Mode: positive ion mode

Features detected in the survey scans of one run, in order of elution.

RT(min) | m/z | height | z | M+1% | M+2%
10.40 | 154.974 | 1.3e1 | - | - | -
10.40 | 355.269 | 1.2e1 | - | - | -
10.41 | 390.306 | 2.8e1 | - | - | -
10.42 | 143.959 | 1.9e1 | - | - | -
10.43 | 337.231 | 1.4e1 | - | - | -
10.43 | 521.231 | 5.4e1 | - | - | -
10.43 | 139.989 | 2.8e1 | - | - | -
10.47 | 128.956 | 3.4e1 | - | - | -
10.48 | 117.959 | 1.3e1 | - | - | -
10.48 | 140.995 | 1.2e1 | - | - | -
10.49 | 113.968 | 5.0e1 | - | - | -
10.49 | 186.960 | 3.5e1 | - | - | -
10.49 | 540.274 | 3.4e1 | - | - | -
10.50 | 426.244 | 1.1e1 | - | - | -
10.51 | 141.964 | 3.6e1 | - | - | -
10.51 | 158.003 | 3.2e1 | - | - | -
10.52 | 143.959 | 1.5e1 | - | - | -
10.54 | 354.259 | 7.4e1 | - | - | -
10.54 | 702.288 | 1.5e1 | - | - | -
10.54 | 154.984 | 1.4e1 | - | - | -
10.54 | 111.524 | 2.2e1 | - | - | -
10.54 | 733.229 | 2.1e1 | - | - | -
10.54 | 732.241 | 2.0e1 | - | - | -
10.54 | 706.289 | 1.5e1 | - | - | -
10.55 | 492.233 | 4.3e1 | - | - | -
10.55 | 100.511 | 2.3e1 | - | - | -
10.57 | 130.013 | 1.7e1 | - | - | -
10.60 | 706.265 | 1.6e1 | - | - | -
10.60 | 731.231 | 5.4e1 | - | - | -
10.60 | 497.279 | 3.3e1 | - | - | -
10.60 | 130.972 | 2.9e1 | - | - | -
10.60 | 366.123 | 2.1e1 | - | - | -
10.60 | 111.522 | 1.9e1 | - | - | -
10.60 | 243.207 | 1.6e1 | - | - | -
10.60 | 112.519 | 1.2e1 | - | - | -
10.61 | 367.126 | 5.8e1 | - | - | -
10.62 | 595.248 | 3.4e1 | - | - | -
10.62 | 110.022 | 3.2e1 | - | - | -
10.62 | 696.355 | 2.1e1 | - | - | -
10.62 | 705.276 | 1.9e1 | - | - | -
